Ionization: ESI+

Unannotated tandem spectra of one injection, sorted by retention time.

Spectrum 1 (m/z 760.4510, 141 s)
84.0484	0.35
86.1002	0.17
102.0594	0.61
116.0791	0.15
140.1114	0.59
185.1331	1.00
226.1230	0.12
405.1867	0.10
446.2947	0.15
517.3282	0.14
518.2727	0.16
703.8969	0.13
746.4557	0.12
748.3100	0.11

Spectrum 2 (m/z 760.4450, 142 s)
84.0476	0.17
102.0584	0.80
140.1147	0.79
141.1180	0.21
185.1361	1.00
226.1315	0.13
268.2722	0.12
277.1381	0.18
517.3223	0.35
562.3165	0.15
617.3182	0.13
647.8610	0.13
751.9448	0.20
760.4514	0.16

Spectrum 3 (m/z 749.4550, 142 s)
84.0500	0.13
86.0993	0.17
102.0602	0.11
115.0928	0.10
130.0532	0.09
136.0778	0.12
140.1128	0.41
185.1345	1.00
186.1339	0.11
198.1303	0.22
209.1021	0.08
226.1259	0.35
548.6260	0.08
564.4171	0.11

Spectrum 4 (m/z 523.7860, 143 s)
84.0478	0.22
91.0574	0.12
107.0486	0.19
111.0600	0.14
125.0753	0.17
126.0596	0.11
135.0670	0.17
136.0811	1.00
137.0844	0.20
139.0578	0.14
188.0749	0.24
215.0895	0.21
226.2586	0.99
292.0970	0.18

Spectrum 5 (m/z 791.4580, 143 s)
84.0479	0.43
102.0594	0.77
136.0813	0.35
140.1107	0.87
185.1348	1.00
226.1274	0.17
249.1610	0.12
482.2436	0.13
557.2814	0.12
595.3287	0.25
600.8147	0.14
653.3721	0.19
659.3306	0.12
758.3907	0.11

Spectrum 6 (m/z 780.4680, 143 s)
70.0688	0.19
86.1014	0.09
102.0595	0.15
115.0916	0.22
136.0797	0.20
140.1123	0.35
167.1129	0.09
185.1344	1.00
186.1388	0.11
198.1284	0.10
226.1244	0.41
246.1277	0.06
264.1442	0.06
296.1715	0.12

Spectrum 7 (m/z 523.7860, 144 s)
81.0751	0.07
84.0462	0.11
91.0590	0.31
107.0527	0.11
116.0722	0.08
119.0519	0.09
136.0796	1.00
146.0647	0.10
149.0400	0.08
181.0701	0.07
226.2614	0.72
275.1074	0.07
286.1107	0.10
308.2644	0.08

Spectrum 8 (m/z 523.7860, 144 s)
83.0950	0.17
84.0495	0.19
91.0525	0.29
111.0571	0.14
119.0543	0.22
125.0763	0.15
126.0585	0.12
136.0798	1.00
146.0621	0.16
226.2608	0.76
227.2596	0.16
233.0986	0.18
252.2715	0.15
305.1036	0.13

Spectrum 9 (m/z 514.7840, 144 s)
91.0587	0.18
98.0633	0.14
107.0552	0.23
111.1188	0.12
124.0379	0.14
125.0783	0.17
126.0647	0.18
136.0812	1.00
202.0887	0.11
226.2583	0.19
268.1901	0.12
302.1020	0.15
414.1315	0.15
482.2020	0.13

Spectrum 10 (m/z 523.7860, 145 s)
84.0474	0.12
107.0502	0.07
119.0542	0.18
120.0448	0.08
136.0805	1.00
143.0909	0.08
147.0488	0.14
171.0784	0.11
188.0771	0.07
226.2615	0.52
227.2651	0.11
233.0900	0.07
240.1055	0.08
241.0826	0.07

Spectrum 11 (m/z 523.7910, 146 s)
84.0481	0.18
91.0629	0.14
105.0673	0.09
107.0542	0.21
116.0724	0.18
136.0781	1.00
139.0547	0.12
171.0812	0.14
223.0782	0.10
226.2609	0.43
261.0913	0.08
275.1046	0.08
341.1059	0.11
347.2769	0.09

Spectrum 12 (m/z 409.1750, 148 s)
91.0566	0.07
146.0670	0.06
147.0601	0.05
158.0606	0.05
227.1022	0.13
261.2417	0.06
268.0909	0.06
280.8921	0.10
338.8499	0.19
339.8649	0.07
349.1414	0.06
349.2130	0.12
356.8690	0.16
409.1787	1.00

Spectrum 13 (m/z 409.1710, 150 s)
103.0575	0.02
122.1095	0.04
130.0695	0.09
133.1056	0.03
152.0669	0.02
266.0648	0.04
266.1129	0.03
276.8951	0.03
278.8930	0.03
289.1040	0.09
338.8560	0.14
339.8598	0.03
356.8833	0.07
409.1721	1.00

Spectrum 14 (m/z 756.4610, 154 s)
70.0695	0.06
84.0498	0.11
115.0918	0.16
140.1116	0.32
141.1147	0.06
185.1331	1.00
186.1388	0.07
198.1322	0.16
226.1268	0.31
334.1774	0.13
339.2141	0.07
550.3922	0.12
570.3298	0.05
571.3801	0.06

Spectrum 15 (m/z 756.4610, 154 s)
70.0694	0.22
84.0495	0.11
86.0993	0.12
102.0594	0.10
115.0885	0.24
140.1113	0.37
141.1156	0.09
185.1346	1.00
186.1366	0.16
196.1495	0.10
206.0954	0.10
224.1080	0.09
226.1250	0.33
296.1727	0.12

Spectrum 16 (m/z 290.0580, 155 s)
105.0375	0.26
132.0470	0.11
133.0323	0.10
160.0429	0.12
171.0321	0.12
182.0682	0.11
189.0062	0.12
199.0267	0.13
210.0619	0.29
211.0692	0.10
216.0185	1.00
217.0204	0.14
227.0214	0.15
244.0506	0.28

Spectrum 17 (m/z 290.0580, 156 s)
105.0370	0.17
132.0501	0.08
160.0455	0.10
171.0307	0.15
172.0440	0.07
182.0661	0.07
189.0063	0.07
199.0273	0.14
210.0609	0.22
211.0676	0.08
216.0177	1.00
217.0199	0.07
227.0231	0.08
244.0494	0.24

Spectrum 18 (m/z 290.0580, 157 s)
105.0392	0.25
132.0475	0.09
133.0339	0.13
160.0442	0.11
171.0338	0.10
172.0426	0.07
189.0065	0.11
199.0261	0.11
210.0602	0.24
211.0688	0.09
216.0183	1.00
217.0197	0.19
227.0217	0.08
244.0508	0.27

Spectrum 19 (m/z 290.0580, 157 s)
105.0372	0.17
132.0488	0.08
133.0333	0.13
147.0312	0.06
160.0442	0.17
171.0321	0.10
189.0081	0.09
199.0255	0.17
210.0620	0.27
211.0689	0.11
216.0180	1.00
217.0219	0.15
227.0224	0.11
244.0489	0.41

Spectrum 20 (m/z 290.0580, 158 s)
105.0386	0.12
132.0478	0.24
133.0323	0.10
154.0722	0.09
160.0460	0.13
171.0316	0.19
172.0413	0.12
199.0268	0.28
210.0607	0.40
211.0645	0.16
216.0185	1.00
217.0238	0.14
218.0138	0.14
244.0490	0.34

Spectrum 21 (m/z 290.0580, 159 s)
77.0402	0.10
105.0390	0.23
133.0503	0.07
147.0333	0.07
160.0479	0.20
171.0291	0.15
189.0105	0.10
199.0210	0.10
210.0653	0.24
211.0680	0.12
216.0177	1.00
217.0228	0.14
227.0224	0.08
244.0540	0.31

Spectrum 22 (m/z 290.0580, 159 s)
105.0374	0.53
132.0486	0.18
133.0314	0.26
147.0287	0.15
154.0706	0.18
160.0463	0.12
171.0322	0.27
199.0290	0.15
210.0621	0.37
210.0755	0.22
216.0190	1.00
217.0190	0.12
227.0226	0.12
244.0504	0.43

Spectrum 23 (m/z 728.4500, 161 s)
81.0737	0.31
84.0500	0.31
86.0919	0.15
86.0983	0.16
102.0589	0.22
115.0889	1.00
197.1393	0.22
198.1288	0.16
214.1629	0.15
226.1228	0.56
268.2685	0.25
327.1783	0.19
409.2190	0.16
436.2400	0.16

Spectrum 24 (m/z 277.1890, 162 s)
107.0553	0.08
123.0489	0.11
131.0908	0.15
132.9096	0.15
133.9175	0.26
149.9133	0.31
150.9189	0.12
163.0827	0.10
179.1116	1.00
180.1162	0.15
217.1625	0.11
219.1453	0.14
235.1764	0.89
236.1784	0.21

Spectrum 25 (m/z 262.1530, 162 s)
145.0710	0.04
145.0938	0.05
186.0966	0.13
187.1033	0.18
188.1108	0.04
202.1335	0.04
203.1354	0.18
204.1424	0.04
206.0872	0.04
232.1058	0.10
246.1198	1.00
247.1266	0.31
248.1323	0.04
262.1505	0.24

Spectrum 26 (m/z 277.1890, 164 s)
123.0474	0.06
129.0740	0.05
131.0915	0.06
132.9093	0.07
133.9156	0.09
149.9107	0.07
150.9199	0.05
159.0842	0.06
179.1121	1.00
180.1157	0.09
217.1647	0.10
219.1456	0.10
235.1758	0.85
236.1805	0.08

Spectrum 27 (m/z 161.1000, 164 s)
77.0427	0.49
91.0583	0.46
103.0587	0.67
105.0743	0.70
115.0590	0.65
116.0665	0.17
117.0739	0.42
121.0694	0.39
127.0598	0.40
128.0655	0.29
131.0547	1.00
132.0565	0.20
145.0699	0.67
146.0773	0.53

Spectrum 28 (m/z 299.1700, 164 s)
91.0536	0.53
144.0854	0.54
145.0744	0.36
145.0923	0.58
201.1178	0.63
202.1234	0.34
203.1448	0.33
225.1159	0.61
229.1062	0.42
232.1077	0.42
246.1257	1.00
247.1321	0.70
256.1433	0.45
262.1491	0.45

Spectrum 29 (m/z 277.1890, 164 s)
91.0572	0.08
105.0747	0.06
107.0538	0.07
123.0495	0.10
129.0744	0.08
132.9096	0.07
159.0834	0.09
163.0820	0.10
179.1126	0.93
180.1156	0.13
217.1655	0.11
219.1464	0.12
235.1773	1.00
236.1810	0.15

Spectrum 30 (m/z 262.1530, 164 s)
146.1009	0.04
186.0974	0.15
187.1044	0.15
188.1119	0.04
203.1364	0.13
206.0884	0.04
232.1049	0.15
246.1199	1.00
247.1261	0.31
248.1296	0.04
262.1523	0.28

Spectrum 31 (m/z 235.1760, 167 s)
57.0761	0.65
91.0573	0.27
95.0837	0.26
110.0763	0.32
118.0695	0.50
120.9561	0.34
130.0654	0.24
132.0750	1.00
133.9195	0.46
136.9034	0.35
138.9473	0.24
149.9097	0.48
200.9123	0.39
218.9187	0.37

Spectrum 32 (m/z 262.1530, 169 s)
131.0870	0.07
145.0684	0.08
146.0999	0.11
172.0841	0.08
186.0959	0.21
187.1024	0.20
202.1294	0.06
203.1360	0.21
205.0764	0.08
206.0881	0.08
232.1042	0.20
246.1177	1.00
247.1252	0.46
262.1551	0.48

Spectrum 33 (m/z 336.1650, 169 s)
103.0587	0.22
119.0548	0.15
123.0483	0.30
156.0853	0.22
157.0945	0.45
170.1016	0.38
171.1094	0.30
172.0824	0.24
172.1194	0.47
173.0896	0.17
186.0975	1.00
187.1039	0.91
188.1017	0.15
200.1121	0.18

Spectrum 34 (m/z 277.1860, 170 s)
91.0593	0.24
103.0548	0.10
105.0769	0.13
129.0731	0.09
132.9082	0.80
133.9157	1.00
149.9122	0.49
150.9186	0.39
151.9127	0.10
153.0621	0.10
167.9227	0.23
179.1083	0.38
218.9114	0.13
235.1723	0.46

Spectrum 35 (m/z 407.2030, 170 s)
79.0575	0.10
91.0565	0.09
103.0596	0.76
107.0533	0.25
111.0949	0.49
123.0953	0.29
124.1015	0.19
131.0556	0.34
168.0944	0.39
259.1515	1.00
260.1539	0.20
332.2654	0.10
356.8784	0.14
407.2036	0.81

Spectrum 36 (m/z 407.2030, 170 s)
79.0581	0.21
103.0590	0.69
107.0546	0.29
109.0777	0.15
111.0966	0.44
123.1016	0.09
131.0531	0.11
132.0543	0.11
167.0907	0.10
168.0963	0.28
259.1509	0.98
260.1572	0.23
291.8445	0.09
407.2036	1.00

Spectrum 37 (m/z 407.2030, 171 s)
77.0405	0.11
79.0568	0.26
103.0577	0.57
107.0517	0.11
109.0807	0.10
111.0946	0.43
123.0945	0.08
131.0564	0.21
168.0970	0.25
259.1478	1.00
260.1519	0.11
261.1726	0.10
338.8651	0.13
407.2076	0.47

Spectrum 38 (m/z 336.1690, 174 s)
119.0524	0.48
123.0486	0.54
147.0517	0.18
156.0844	0.50
157.0927	0.98
158.0973	0.15
170.1024	0.89
171.1096	0.65
172.1170	1.00
173.1200	0.16
184.1201	0.25
197.0869	0.13
212.1106	0.12
228.1064	0.18

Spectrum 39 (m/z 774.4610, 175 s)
70.0716	0.15
84.0488	0.67
86.1001	0.18
102.0589	0.95
103.0649	0.17
140.1128	0.87
185.1326	1.00
226.1232	0.34
425.2076	0.16
532.2869	0.18
545.3524	0.15
575.8240	0.13
658.3710	0.14
774.4569	0.31

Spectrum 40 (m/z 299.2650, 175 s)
67.0528	0.16
95.0919	0.06
96.0858	0.09
107.0827	0.08
117.0759	0.06
143.0843	0.06
170.0611	0.17
171.0891	0.09
172.0795	0.22
173.0916	0.19
186.0978	1.00
187.1050	0.71
188.1084	0.12
200.1108	0.22

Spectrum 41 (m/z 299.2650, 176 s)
96.0854	0.07
128.0651	0.07
134.0262	0.06
152.0699	0.06
153.0791	0.08
158.0793	0.06
172.0809	0.23
173.0883	0.17
186.0986	1.00
187.1044	0.97
199.0968	0.07
200.1132	0.17
212.0751	0.07
244.1026	0.10

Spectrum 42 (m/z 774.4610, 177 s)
70.0696	0.24
84.0484	0.19
102.0588	0.48
115.0930	0.16
140.1100	0.30
185.1346	1.00
186.1369	0.20
268.2671	0.23
432.2768	0.30
473.2595	0.14
489.2631	0.18
573.2776	0.30
624.3458	0.15
636.8238	0.29

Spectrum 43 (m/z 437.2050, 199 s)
81.0743	0.05
95.0883	0.11
109.1037	0.04
120.0846	0.02
146.0602	0.02
149.1374	0.04
257.1310	0.02
261.1124	0.02
268.2737	0.04
299.2632	0.21
303.1279	0.05
304.1310	0.03
317.2714	0.03
437.2034	1.00

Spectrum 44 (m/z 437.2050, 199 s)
81.0724	0.01
95.0904	0.04
98.9859	0.02
109.1029	0.01
117.0755	0.02
135.0975	0.01
136.1140	0.01
268.2665	0.07
276.2027	0.01
299.2665	0.14
303.1347	0.03
339.2313	0.01
396.8436	0.02
437.2047	1.00

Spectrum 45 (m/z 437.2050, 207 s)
95.0926	0.05
98.0653	0.05
107.0535	0.10
130.0697	0.07
155.0167	0.08
162.1074	0.05
211.1035	0.07
252.1108	0.07
268.2702	0.10
274.1505	0.07
294.8542	0.07
299.2774	0.11
307.1933	0.08
437.2077	1.00

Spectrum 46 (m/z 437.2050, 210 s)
91.0598	0.07
116.0637	0.07
159.1001	0.07
174.0615	0.06
177.0732	0.09
178.1122	0.11
188.0390	0.09
196.0875	0.10
244.0986	0.07
268.2719	0.06
275.1783	0.09
289.1755	0.13
392.1544	0.06
437.2076	1.00

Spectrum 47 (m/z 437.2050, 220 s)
109.0671	0.13
119.0525	0.08
121.0744	0.07
181.1069	0.07
188.1153	0.07
193.0949	0.07
202.0790	0.07
230.1016	0.12
263.1408	0.08
338.2776	0.07
345.0781	0.10
360.1642	0.08
378.8485	0.08
437.1998	1.00

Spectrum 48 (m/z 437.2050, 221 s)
95.0548	0.04
103.0561	0.05
123.0122	0.05
123.0465	0.18
123.0553	0.05
149.1219	0.05
162.1378	0.05
203.1086	0.08
230.1013	0.29
240.9312	0.07
258.1091	0.07
260.1191	0.06
303.1251	0.09
437.2047	1.00

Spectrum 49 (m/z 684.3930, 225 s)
70.0694	0.05
184.1181	0.50
185.1191	0.05
229.1617	0.17
281.1732	1.00
282.1752	0.18
309.1706	0.06
428.2447	0.05
456.2416	0.05

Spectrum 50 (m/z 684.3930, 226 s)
184.1181	0.56
185.1215	0.06
229.1606	0.11
281.1725	1.00
282.1773	0.23
309.1672	0.03
428.2458	0.07
456.2468	0.03

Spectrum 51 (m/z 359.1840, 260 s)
91.0590	0.21
115.0588	0.10
117.0711	0.11
118.0699	0.77
130.0699	0.33
143.0789	0.11
144.0856	0.35
146.0660	0.98
156.0872	0.11
157.0935	0.52
170.0668	0.13
172.1183	1.00
173.1214	0.10
184.1186	0.46

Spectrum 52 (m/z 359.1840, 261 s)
91.0575	0.20
115.0583	0.14
118.0695	1.00
130.0703	0.37
143.0789	0.18
144.0847	0.36
146.0646	0.97
156.0828	0.13
157.0933	0.49
170.0668	0.13
172.1186	0.91
173.1195	0.14
184.1189	0.40
188.0758	0.15

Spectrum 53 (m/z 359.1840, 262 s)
91.0572	0.23
117.0715	0.12
118.0702	1.00
119.0714	0.14
130.0705	0.43
142.0717	0.14
143.0771	0.14
144.0849	0.38
146.0646	0.80
157.0941	0.48
170.0679	0.12
172.1185	0.92
173.1212	0.13
184.1176	0.62

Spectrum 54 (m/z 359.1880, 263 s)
91.0584	0.12
115.0586	0.09
118.0689	0.60
130.0703	0.28
143.0828	0.12
144.0836	0.36
146.0639	1.00
156.0837	0.10
157.0926	0.52
170.0636	0.11
171.1116	0.09
172.1163	0.66
184.1185	0.35
188.0789	0.15

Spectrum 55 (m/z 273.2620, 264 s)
71.0915	0.06
87.0593	0.06
106.0675	0.05
130.0667	0.06
131.9211	0.05
133.1133	0.06
148.9243	0.10
167.9278	0.07
180.9252	0.10
193.9255	0.06
212.2431	0.50
213.2525	0.17
230.2536	1.00
255.2466	0.09

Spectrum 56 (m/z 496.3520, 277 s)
86.1011	0.28
95.0876	0.03
104.1110	0.52
105.0723	0.03
105.1152	0.04
125.0039	0.33
184.0789	1.00
185.0843	0.06
212.2444	0.03
266.2479	0.05
268.2703	0.03

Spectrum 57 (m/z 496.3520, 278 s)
86.0996	0.31
95.0907	0.03
98.9908	0.04
104.1103	0.48
125.0051	0.23
184.0797	1.00
185.0813	0.07
266.2556	0.08
284.2645	0.03
355.1752	0.03

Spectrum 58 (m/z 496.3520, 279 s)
86.1002	0.27
87.1033	0.03
98.9871	0.04
104.1110	0.60
105.1155	0.03
125.0041	0.22
166.0698	0.05
184.0793	1.00
185.0831	0.07
212.2461	0.03
266.2603	0.05

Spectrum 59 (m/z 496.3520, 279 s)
86.1002	0.19
104.1113	0.48
125.0045	0.30
184.0800	1.00
185.0821	0.08
266.2559	0.04
313.2850	0.03

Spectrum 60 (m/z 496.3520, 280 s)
86.1011	0.32
98.9886	0.04
104.1105	0.52
125.0028	0.34
158.0958	0.03
166.0707	0.05
184.0796	1.00
185.0827	0.04
266.2548	0.06

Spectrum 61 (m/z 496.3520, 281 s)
86.1003	0.24
87.1034	0.03
98.9878	0.03
104.1121	0.52
105.1150	0.07
125.0046	0.26
184.0786	1.00
185.0816	0.10
313.2833	0.04

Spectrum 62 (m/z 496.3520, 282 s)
86.1000	0.25
104.1116	0.63
105.1153	0.04
125.0057	0.29
184.0798	1.00
266.2576	0.04
279.1328	0.03
313.2739	0.04

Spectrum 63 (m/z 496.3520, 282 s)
86.1011	0.20
98.9888	0.06
104.1118	0.47
125.0031	0.43
184.0794	1.00
185.0837	0.09

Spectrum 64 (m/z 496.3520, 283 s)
86.1011	0.20
97.0777	0.03
98.9887	0.04
104.1103	0.59
125.0047	0.26
166.0671	0.04
184.0802	1.00
212.2465	0.03

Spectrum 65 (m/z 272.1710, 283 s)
77.0428	0.12
79.0588	0.14
91.0581	0.26
94.0683	0.15
103.0589	0.41
104.0630	0.11
105.0725	0.11
108.0852	1.00
122.1015	0.09
123.1064	0.11
143.0917	0.09
166.0933	0.11
180.1074	0.11
198.1356	0.10

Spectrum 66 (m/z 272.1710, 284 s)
77.0411	0.09
79.0590	0.09
91.0581	0.32
94.0685	0.09
103.0579	0.32
108.0852	1.00
109.0909	0.09
123.1092	0.11
124.1115	0.11
152.0753	0.17
153.0861	0.11
166.0952	0.14
180.1059	0.10
226.1681	0.13

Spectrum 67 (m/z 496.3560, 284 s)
86.1003	0.33
104.1109	0.59
105.1144	0.03
125.0030	0.30
184.0796	1.00
184.1444	0.04
216.1821	0.05
266.2557	0.05
474.2327	0.04

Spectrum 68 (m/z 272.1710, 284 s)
77.0419	0.09
79.0587	0.16
91.0583	0.19
94.0679	0.14
95.0700	0.09
96.0853	0.17
103.0597	0.27
107.0548	0.11
108.0846	1.00
120.0887	0.10
121.0952	0.08
123.1089	0.10
124.1176	0.10
136.1175	0.10

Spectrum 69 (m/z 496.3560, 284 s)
86.1016	0.43
91.0533	0.04
98.9891	0.05
104.1098	0.67
125.0036	0.24
147.0790	0.06
166.0655	0.03
184.0763	1.00
185.0831	0.09
223.1521	0.08
313.2758	0.06
315.2948	0.04
422.7991	0.05
478.3543	0.06

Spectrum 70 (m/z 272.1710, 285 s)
91.0582	0.41
93.0609	0.17
94.0692	0.13
96.0884	0.14
103.0578	0.46
105.0735	0.14
107.0533	0.20
107.0747	0.13
108.0854	1.00
121.0901	0.14
122.0997	0.31
123.1128	0.17
152.0738	0.13
196.1215	0.18

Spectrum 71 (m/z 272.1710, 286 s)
77.0418	0.09
79.0581	0.35
91.0570	0.18
103.0569	0.36
107.0792	0.10
108.0847	1.00
121.0944	0.15
123.1093	0.13
124.1188	0.22
140.0554	0.20
147.9154	0.11
167.0667	0.31
226.1597	0.13
259.1283	0.09

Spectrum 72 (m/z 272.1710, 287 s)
91.0621	0.26
103.0564	0.22
105.0711	0.13
107.0524	0.16
107.0864	0.20
108.0850	1.00
109.0912	0.34
122.1016	0.25
124.1140	0.14
140.0532	0.63
167.0640	0.60
169.0869	0.25
180.1055	0.21
197.1262	0.22

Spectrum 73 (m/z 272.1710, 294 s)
91.0527	0.06
115.0555	0.09
128.0730	0.06
156.0858	0.33
157.0938	0.46
158.1014	0.06
166.9334	0.07
169.0946	0.06
170.1016	1.00
171.1092	0.65
172.1179	0.18
184.1185	0.17
211.1353	0.06
226.1643	0.09

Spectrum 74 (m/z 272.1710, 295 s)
91.0609	0.07
115.0607	0.08
129.0729	0.06
147.9179	0.10
154.0888	0.08
156.0853	0.32
157.0917	0.40
158.0986	0.09
169.0899	0.11
170.1028	0.64
171.1090	1.00
172.1164	0.23
173.1218	0.06
184.1205	0.21

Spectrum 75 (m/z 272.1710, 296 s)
94.0689	0.07
127.0564	0.06
130.0725	0.04
141.9590	0.06
155.0691	0.08
156.0840	0.25
157.0952	0.40
170.1025	1.00
171.1083	0.73
172.1162	0.25
184.1155	0.12
185.1265	0.05
198.9520	0.05
226.1594	0.07

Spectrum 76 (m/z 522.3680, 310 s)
86.1020	0.23
87.1005	0.04
104.1117	0.53
125.0034	0.17
184.0799	1.00
185.0854	0.05
186.0766	0.08
200.1544	0.07
460.3762	0.04

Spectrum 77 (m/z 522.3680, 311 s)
60.0830	0.03
86.0999	0.34
98.9898	0.05
104.1118	0.54
105.1137	0.09
114.0946	0.06
125.0056	0.25
141.9452	0.05
143.0949	0.04
166.0712	0.05
184.0789	1.00
260.1715	0.04
404.2878	0.04
427.7961	0.04

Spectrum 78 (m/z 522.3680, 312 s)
71.0791	0.04
86.1007	0.33
98.9898	0.03
104.1106	0.60
105.1165	0.05
114.0988	0.04
125.0042	0.27
166.0684	0.05
184.0810	1.00
197.1047	0.03
313.2738	0.03

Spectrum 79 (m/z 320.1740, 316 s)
91.0576	0.21
103.0590	0.20
105.0739	0.06
107.0550	0.07
156.0861	0.23
157.0933	0.17
168.0848	0.08
170.1021	1.00
171.1091	0.73
172.1155	0.24
182.1028	0.11
183.1115	0.08
184.1177	0.22
228.1100	0.11

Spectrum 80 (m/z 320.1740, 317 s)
77.0411	0.11
79.0579	0.08
91.0580	0.14
103.0583	0.23
107.0529	0.07
156.0857	0.27
157.0928	0.19
168.0860	0.07
170.1023	1.00
171.1093	0.86
172.1160	0.24
182.1029	0.10
183.1102	0.12
184.1176	0.26

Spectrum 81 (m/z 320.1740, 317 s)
79.0567	0.11
91.0573	0.19
103.0583	0.16
129.0750	0.08
156.0871	0.33
157.0940	0.14
158.0954	0.11
168.0883	0.09
170.1011	1.00
171.1087	0.84
172.1170	0.21
183.1097	0.13
184.1176	0.28
228.1096	0.08

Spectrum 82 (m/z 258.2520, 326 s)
71.0911	0.22
72.0479	1.00
96.9460	0.06
140.0518	0.05
146.1085	0.13
148.0996	0.05
198.9312	0.12
212.2461	0.34
213.2430	0.07
215.0898	0.15
230.2514	0.65
240.0220	0.10
240.2434	0.27
241.2416	0.22

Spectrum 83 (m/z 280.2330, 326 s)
106.0668	0.67
107.0888	0.31
114.9635	0.36
122.0871	0.28
133.0235	0.49
137.1257	0.31
152.9140	1.00
167.0912	0.29
172.1058	0.33
181.0764	0.37
198.9390	0.49
201.0312	0.29
201.0431	0.84
201.0564	0.47

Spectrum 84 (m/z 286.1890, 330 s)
88.0763	0.24
91.0583	1.00
95.0779	0.17
96.0776	0.17
96.0856	0.67
103.0594	0.54
107.0513	0.33
108.0873	0.45
131.0631	0.18
152.0764	0.21
181.0933	0.20
183.1099	0.29
198.1348	0.58
244.1435	0.65

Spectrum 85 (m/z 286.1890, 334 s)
128.0668	0.03
129.0738	0.05
156.0863	0.31
157.0914	0.21
170.1019	1.00
171.1093	0.69
172.1154	0.21
173.1204	0.04
184.1187	0.22
198.1374	0.04

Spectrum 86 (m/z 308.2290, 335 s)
133.1086	0.04
207.8909	0.03
209.8795	1.00
210.8851	0.22
211.8822	0.03
227.8924	0.25
228.8923	0.08
245.9052	0.05
250.9099	0.04
286.9362	0.03

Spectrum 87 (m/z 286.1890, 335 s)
128.0665	0.03
129.0766	0.05
156.0865	0.28
157.0933	0.15
169.0939	0.04
170.1022	1.00
171.1095	0.70
172.1158	0.18
184.1184	0.23
185.1201	0.03
196.1196	0.04
198.1332	0.04
240.1814	0.03

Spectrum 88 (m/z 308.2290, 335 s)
207.8864	0.05
209.8787	1.00
210.8820	0.21
227.8902	0.31
245.9033	0.03
250.9088	0.10

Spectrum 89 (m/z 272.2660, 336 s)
86.0615	0.07
87.0492	0.16
212.2438	0.32
213.2493	0.08
230.2556	1.00
231.2582	0.17
254.2615	0.05
255.2597	0.05

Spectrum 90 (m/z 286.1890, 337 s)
128.0660	0.04
156.0863	0.24
157.0932	0.18
170.1018	1.00
171.1091	0.64
172.1156	0.14
184.1188	0.22
196.1165	0.04
198.1337	0.04
240.1811	0.03

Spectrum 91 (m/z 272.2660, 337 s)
85.1041	0.04
86.0635	0.04
87.0501	0.13
102.0398	0.04
212.2444	0.35
230.2553	1.00
231.2629	0.14
244.1078	0.04
254.2560	0.04
